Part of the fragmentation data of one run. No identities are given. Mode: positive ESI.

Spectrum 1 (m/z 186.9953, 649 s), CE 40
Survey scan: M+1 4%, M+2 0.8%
(57.3975,3.5) (88.4611,4.0) (104.9924,100.0) (107.8595,3.6) (142.0105,4.3)

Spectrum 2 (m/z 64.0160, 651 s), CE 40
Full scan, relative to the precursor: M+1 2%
(63.5711,100.0)

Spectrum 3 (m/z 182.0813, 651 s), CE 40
(51.6415,40.2) (58.1657,55.7) (62.2709,42.9) (154.0869,100.0)

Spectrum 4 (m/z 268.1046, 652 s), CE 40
(62.9820,3.3) (104.9924,100.0) (136.0619,3.9)

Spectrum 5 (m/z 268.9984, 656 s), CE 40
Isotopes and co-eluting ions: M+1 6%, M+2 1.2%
(104.9924,100.0)

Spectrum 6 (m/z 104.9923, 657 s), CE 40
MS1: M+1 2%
(53.2482,83.0) (54.5485,89.5) (63.4674,93.3) (68.3637,90.2) (74.0707,97.5) (78.8242,99.8) (91.6558,100.0)

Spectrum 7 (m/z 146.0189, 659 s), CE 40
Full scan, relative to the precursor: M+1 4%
(61.7873,6.6) (104.9924,100.0) (111.6704,8.6) (126.4067,7.7) (131.4074,8.1) (140.9523,7.4)

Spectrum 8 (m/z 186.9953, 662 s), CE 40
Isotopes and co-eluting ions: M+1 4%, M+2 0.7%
(58.2379,3.0) (59.7501,3.2) (60.3773,3.1) (80.1976,4.4) (104.9924,100.0) (116.5551,3.6) (162.8608,3.8)

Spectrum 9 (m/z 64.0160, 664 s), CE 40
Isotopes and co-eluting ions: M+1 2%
(53.2039,100.0)

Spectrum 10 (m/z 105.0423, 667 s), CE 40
(85.2758,100.0)

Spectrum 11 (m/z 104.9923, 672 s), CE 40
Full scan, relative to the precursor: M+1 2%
(50.7065,89.0) (53.8611,80.9) (57.9929,84.6) (59.6127,85.5) (76.1404,100.0)

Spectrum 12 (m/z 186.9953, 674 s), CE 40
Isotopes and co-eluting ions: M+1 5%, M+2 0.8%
(104.9924,100.0) (105.1352,3.7) (122.9606,3.7) (134.9773,3.7)

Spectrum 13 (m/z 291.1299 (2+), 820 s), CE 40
(50.7665,8.3) (61.7164,9.9) (68.2124,8.9) (70.0653,98.4) (74.0599,10.3) (86.0602,17.3) (88.0393,35.5) (92.0957,8.4) (96.9957,9.8) (112.0870,10.7) (112.3241,9.7) (115.0867,37.9) (116.0708,100.0) (125.0709,47.9) (131.8754,9.2) (133.0976,10.1) (134.0452,11.1) (144.9249,9.3) (156.0395,9.8) (158.0927,22.2) (159.0763,33.4) (176.0668,37.8) (180.4572,8.2) (186.9175,21.3) (221.1251,16.9) (246.1100,10.9) (263.1467,32.3) (291.1291,17.7) (329.5118,10.1) (393.7744,10.2) (445.4938,10.9) (547.3472,13.8) (570.8378,10.4)

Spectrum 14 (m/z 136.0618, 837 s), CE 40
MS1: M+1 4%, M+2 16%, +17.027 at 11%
(91.0541,4.7) (136.0619,100.0)

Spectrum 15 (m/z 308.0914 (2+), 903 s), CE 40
(52.0569,6.7) (55.1265,6.9) (56.7975,6.6) (58.9953,10.1) (76.0216,100.0) (81.0699,11.2) (83.0858,8.3) (84.0445,60.7) (96.9954,31.3) (97.0652,11.9) (109.3582,8.2) (109.5057,8.3) (110.8879,6.9) (116.0167,20.1) (120.7416,8.4) (124.0757,17.9) (125.0600,21.6) (130.0503,25.9) (142.0861,9.4) (144.0119,26.4) (152.0714,14.3) (153.0551,17.1) (162.0219,53.2) (170.0811,23.5) (177.4716,8.6) (179.0492,14.6) (345.2001,9.9) (359.6314,8.0) (462.6636,9.2)

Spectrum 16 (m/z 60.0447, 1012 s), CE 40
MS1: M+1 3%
(51.5263,100.0)

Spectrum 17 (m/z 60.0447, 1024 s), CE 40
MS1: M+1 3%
(58.9739,100.0) (60.3618,87.3)

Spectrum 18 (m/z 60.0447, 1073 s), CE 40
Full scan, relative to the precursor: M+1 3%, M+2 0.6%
(51.8362,100.0) (53.6294,73.7)

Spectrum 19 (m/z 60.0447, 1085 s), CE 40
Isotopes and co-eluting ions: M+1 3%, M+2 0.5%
(52.1468,100.0) (54.4036,87.6)

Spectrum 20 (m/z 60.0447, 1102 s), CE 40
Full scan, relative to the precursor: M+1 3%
(59.1617,100.0)

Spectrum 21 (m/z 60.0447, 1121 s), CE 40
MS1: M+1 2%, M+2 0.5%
(52.9738,100.0)

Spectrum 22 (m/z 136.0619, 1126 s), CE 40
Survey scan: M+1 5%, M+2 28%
(118.0860,4.4) (136.0618,100.0)

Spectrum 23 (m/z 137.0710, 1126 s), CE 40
(56.9375,19.1) (86.0623,21.0) (137.0712,100.0)

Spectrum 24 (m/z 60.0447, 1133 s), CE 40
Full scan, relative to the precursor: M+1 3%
(54.3519,88.0) (54.8191,93.8) (57.1376,100.0)

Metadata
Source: Mus musculus
Instrument: Thermo Q Exactive Plus Orbitrap
Sample: material: bone marrow-derived macrophages; treatment: untreated; genotype: wild type; chromatography: HILIC; XBridge Amide (100 x 4.6mm, 3.5um)
Title: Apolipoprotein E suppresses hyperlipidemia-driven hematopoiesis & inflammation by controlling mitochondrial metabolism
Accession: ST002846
